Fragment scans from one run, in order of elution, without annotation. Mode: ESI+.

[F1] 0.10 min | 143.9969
mz | I(rel)
125.9641 | 24
122.0192 | 409
121.9662 | 225
120.9806 | 52
120.0235 | 305
103.9556 | 23
102.9704 | 190
102.9481 | 55
102.0131 | 40
97.0077 | 126
84.9598 | 999
83.9299 | 21

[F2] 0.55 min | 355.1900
mz | I(rel)
355.1877 | 999
326.2574 | 74
309.9750 | 80
225.2512 | 86
148.9202 | 81
130.0859 | 119
84.0807 | 160
55.0549 | 80

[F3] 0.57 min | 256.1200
mz | I(rel)
210.1126 | 999
138.0547 | 471
126.0546 | 503
115.0507 | 650
101.0598 | 513
99.0626 | 401
96.9169 | 394
94.0663 | 487
87.0557 | 662
84.9597 | 417
84.0808 | 541
67.0935 | 450

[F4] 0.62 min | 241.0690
mz | I(rel)
224.0910 | 999
116.1495 | 540
101.0600 | 683
84.0814 | 698
82.0653 | 570

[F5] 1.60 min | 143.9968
mz | I(rel)
122.0191 | 437
121.9660 | 155
120.9807 | 22
120.0235 | 373
102.9703 | 180
97.0077 | 119
84.9597 | 999
62.9294 | 24

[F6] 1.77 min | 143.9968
mz | I(rel)
122.0191 | 470
121.9659 | 171
120.9806 | 57
120.0235 | 353
102.9702 | 208
102.0130 | 27
97.0076 | 124
84.9598 | 999
78.9971 | 22

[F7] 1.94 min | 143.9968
mz | I(rel)
122.0192 | 516
121.9661 | 309
120.9811 | 56
120.0235 | 412
102.9703 | 172
102.0132 | 25
97.0077 | 143
84.9598 | 999
78.9974 | 26
62.9295 | 45

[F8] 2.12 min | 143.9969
mz | I(rel)
122.0192 | 546
121.9661 | 434
120.9803 | 43
120.0235 | 505
103.9555 | 22
102.9702 | 159
102.0130 | 49
97.0077 | 165
84.9598 | 999
78.9974 | 25
62.9293 | 84

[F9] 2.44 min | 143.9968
mz | I(rel)
122.0192 | 623
121.9661 | 616
120.9807 | 49
120.0235 | 638
103.9555 | 69
102.9703 | 180
102.0127 | 51
97.0076 | 231
84.9598 | 999
78.9973 | 64
62.9295 | 88

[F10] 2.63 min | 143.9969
mz | I(rel)
122.0192 | 759
121.9661 | 662
120.9809 | 57
120.0236 | 584
104.0083 | 25
103.9555 | 110
102.9701 | 175
102.0130 | 46
97.0075 | 184
84.9598 | 999
79.0180 | 22
78.9972 | 28
62.9294 | 151
60.9580 | 27

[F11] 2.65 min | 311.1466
mz | I(rel)
311.1451 | 999
272.0211 | 94
50.9489 | 58

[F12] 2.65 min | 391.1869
mz | I(rel)
391.1861 | 999
349.9778 | 31
349.1898 | 36
291.1353 | 46
281.0846 | 29
273.1226 | 352
192.1578 | 31
128.1296 | 27
120.0807 | 34
117.1304 | 31

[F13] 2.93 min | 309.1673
mz | I(rel)
309.1678 | 999
274.8515 | 39
66.9639 | 32

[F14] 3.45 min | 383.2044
mz | I(rel)
383.2055 | 999
226.0459 | 255
175.1031 | 76
154.0146 | 63
91.9106 | 59

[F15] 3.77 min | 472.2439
mz | I(rel)
347.1609 | 302
324.3504 | 25
317.9044 | 25
303.1689 | 229
246.8197 | 22
181.1045 | 37
180.1019 | 999
171.1182 | 28
168.0662 | 35
159.1176 | 36
124.0759 | 92
123.1170 | 22
119.0854 | 23
54.9039 | 23

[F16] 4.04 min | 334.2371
mz | I(rel)
334.2383 | 999
292.9096 | 47
245.0610 | 46
210.1356 | 43
209.1331 | 106
95.0854 | 43
75.0665 | 37

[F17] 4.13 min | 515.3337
mz | I(rel)
515.3347 | 999
292.1943 | 31
273.9330 | 26
240.9324 | 25
142.0269 | 39
124.0434 | 110
120.0259 | 29
118.9899 | 32
91.9113 | 34
54.0344 | 20

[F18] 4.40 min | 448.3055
mz | I(rel)
448.3082 | 999
307.1637 | 15
84.0817 | 13

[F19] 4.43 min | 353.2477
mz | I(rel)
335.2361 | 999
317.2260 | 281
252.1860 | 272
227.1841 | 178
211.1475 | 879
204.9333 | 205
197.1313 | 193
185.1319 | 237
183.1166 | 321
171.1176 | 196
159.1173 | 343
158.0666 | 192
157.1015 | 835
145.1007 | 633
143.0858 | 211
131.0855 | 200
121.1010 | 195
107.0854 | 275
105.0701 | 195
101.0598 | 158
95.0856 | 367
92.8904 | 152
89.1071 | 162
81.0701 | 322

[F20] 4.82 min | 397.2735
mz | I(rel)
397.2675 | 565
175.1486 | 49
173.1322 | 278
161.1334 | 130
160.1199 | 68
159.1169 | 999
133.1012 | 60
131.0853 | 56
119.0852 | 71
107.0860 | 69
105.0699 | 61
95.0857 | 72
91.9129 | 48

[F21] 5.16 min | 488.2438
mz | I(rel)
448.2234 | 116
447.2184 | 999
430.2135 | 86
429.2079 | 519
411.1975 | 399
409.1838 | 113
405.2170 | 70
268.0458 | 65
187.1475 | 98
133.8655 | 74
119.0853 | 61
60.9407 | 49

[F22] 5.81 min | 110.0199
mz | I(rel)
96.0092 | 94
93.0448 | 25
90.9476 | 22
88.0043 | 25
87.0041 | 999
81.0700 | 22
77.9989 | 124
72.9375 | 27
69.0450 | 24
67.0546 | 73

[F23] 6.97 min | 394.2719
mz | I(rel)
394.2719 | 999
387.0551 | 52
367.3882 | 47
293.0580 | 36
239.9823 | 43
115.9202 | 39
100.0159 | 38

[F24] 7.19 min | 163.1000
mz | I(rel)
163.0975 | 962
154.9896 | 57
148.0352 | 40
147.0911 | 47
140.9729 | 84
133.9542 | 43
131.9740 | 329
122.0711 | 68
118.0349 | 55
113.9638 | 999
105.0335 | 157
100.0244 | 193
95.0606 | 42
90.9475 | 89
82.0141 | 39
72.9374 | 377

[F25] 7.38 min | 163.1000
mz | I(rel)
163.0978 | 999
140.9723 | 60
131.9743 | 228
122.0713 | 53
118.0351 | 66
113.9637 | 782
107.0854 | 35
105.0333 | 73
100.0243 | 149
90.9478 | 62
72.9374 | 238
51.0443 | 25

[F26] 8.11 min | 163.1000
mz | I(rel)
163.0977 | 999
154.9893 | 30
131.9743 | 306
123.0915 | 33
123.0790 | 29
122.0711 | 48
113.9637 | 735
110.0656 | 20
107.0854 | 24
105.0333 | 116
92.9966 | 21
92.1171 | 21
90.9475 | 102
72.9373 | 195
71.9296 | 19

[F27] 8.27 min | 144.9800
mz | I(rel)
144.9822 | 43
121.9662 | 999
103.9556 | 127
62.9295 | 172

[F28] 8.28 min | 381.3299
mz | I(rel)
381.3296 | 999
259.9814 | 75
208.7784 | 80
145.0429 | 145
139.8901 | 81
129.0476 | 114
96.9015 | 72

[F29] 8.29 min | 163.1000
mz | I(rel)
163.0977 | 999
146.0717 | 17
140.9724 | 21
140.0822 | 17
136.0867 | 24
131.9742 | 288
123.0791 | 26
122.0712 | 106
113.9637 | 655
112.9664 | 22
105.0333 | 32
90.9476 | 65
72.9374 | 217
71.9780 | 17
56.0881 | 14

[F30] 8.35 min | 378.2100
mz | I(rel)
356.1961 | 91
355.1940 | 763
338.1899 | 96
337.1823 | 999
336.1755 | 109
335.1668 | 560
309.2102 | 84
199.0065 | 64
137.8674 | 58
72.9379 | 66
56.0393 | 58

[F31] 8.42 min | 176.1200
mz | I(rel)
176.1185 | 999
159.0910 | 55
153.9371 | 120
137.0940 | 58
135.9261 | 104
135.0914 | 63
135.0444 | 71

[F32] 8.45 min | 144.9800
mz | I(rel)
144.9822 | 46
121.9662 | 999
103.9556 | 146
62.9295 | 197

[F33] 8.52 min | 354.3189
mz | I(rel)
331.3010 | 420
313.2929 | 278
222.8056 | 56
186.9160 | 69
178.8154 | 74
137.1439 | 59
131.0885 | 542
121.0680 | 71
117.0730 | 609
111.1177 | 65
107.0527 | 119
95.0159 | 999
93.0368 | 708
79.0212 | 418
77.0055 | 151
75.0262 | 151
61.0109 | 97
57.0704 | 75

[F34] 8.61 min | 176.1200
mz | I(rel)
176.1183 | 999
159.0915 | 64
153.9369 | 225
136.0188 | 49
135.9262 | 68
135.0441 | 80
118.0545 | 44
69.8983 | 48

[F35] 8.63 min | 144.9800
mz | I(rel)
144.9823 | 45
121.9662 | 999
103.9556 | 119
62.9295 | 204

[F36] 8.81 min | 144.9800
mz | I(rel)
144.9822 | 55
121.9661 | 999
103.9556 | 126
62.9295 | 212

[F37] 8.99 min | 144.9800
mz | I(rel)
144.9820 | 50
121.9661 | 999
103.9555 | 130
62.9294 | 181

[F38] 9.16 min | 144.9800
mz | I(rel)
144.9822 | 42
121.9661 | 999
120.9651 | 22
103.9556 | 128
62.9295 | 196

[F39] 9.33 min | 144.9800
mz | I(rel)
144.9822 | 50
121.9661 | 999
103.9556 | 135
62.9294 | 193

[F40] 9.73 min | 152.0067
mz | I(rel)
138.9794 | 75
135.0551 | 40
133.9745 | 157
124.0747 | 49
117.9597 | 42
115.9640 | 222
112.0179 | 46
111.0203 | 87
100.0138 | 212
98.0073 | 83
97.0096 | 636
89.0021 | 170
88.0043 | 999
68.8892 | 29
68.0494 | 42
53.9844 | 30
50.9384 | 40

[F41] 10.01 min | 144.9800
mz | I(rel)
144.9824 | 53
121.9661 | 999
103.9556 | 112
62.9294 | 167

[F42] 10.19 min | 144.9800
mz | I(rel)
144.9824 | 47
121.9661 | 999
103.9554 | 125
62.9294 | 168

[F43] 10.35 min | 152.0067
mz | I(rel)
115.9640 | 198
111.0198 | 172
100.0136 | 164
97.0095 | 442
88.0043 | 999
68.0497 | 107
57.0828 | 84
56.0578 | 90

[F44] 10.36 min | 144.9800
mz | I(rel)
144.9821 | 41
121.9661 | 999
103.9557 | 115
62.9294 | 222

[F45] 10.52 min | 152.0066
mz | I(rel)
97.0094 | 384
91.9124 | 117
88.0042 | 999

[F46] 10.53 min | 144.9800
mz | I(rel)
144.9822 | 48
121.9661 | 999
103.9555 | 130
62.9294 | 196

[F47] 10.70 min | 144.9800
mz | I(rel)
144.9822 | 58
121.9661 | 999
103.9555 | 143
62.9294 | 181

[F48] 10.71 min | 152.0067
mz | I(rel)
115.9639 | 171
107.0998 | 78
100.0141 | 161
97.0096 | 339
89.0021 | 121
88.0043 | 999
82.8754 | 75
68.0497 | 127
63.0187 | 80

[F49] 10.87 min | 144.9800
mz | I(rel)
144.9822 | 26
121.9661 | 999
103.9554 | 123
62.9294 | 213

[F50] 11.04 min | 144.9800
mz | I(rel)
144.9823 | 44
121.9661 | 999
103.9555 | 140
62.9294 | 165

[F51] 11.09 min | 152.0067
mz | I(rel)
124.1496 | 86
115.9639 | 84
97.0095 | 408
89.0018 | 87
88.0043 | 999

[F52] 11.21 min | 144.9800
mz | I(rel)
144.9819 | 57
121.9661 | 999
103.9555 | 125
62.9295 | 212

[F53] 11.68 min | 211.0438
mz | I(rel)
169.0789 | 75
168.0766 | 999
152.0067 | 655
151.0482 | 292
151.0119 | 71
150.0662 | 357
137.9673 | 82
128.9510 | 97
119.9568 | 127
83.9044 | 56
82.0267 | 59
67.8973 | 58

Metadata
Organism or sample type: Rattus
Instrument: Q Exactive
Preparation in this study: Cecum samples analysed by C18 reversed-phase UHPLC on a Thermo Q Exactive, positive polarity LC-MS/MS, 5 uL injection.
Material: cecum
Method: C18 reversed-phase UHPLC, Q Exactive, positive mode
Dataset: SEED - Rat Cecum
MassIVE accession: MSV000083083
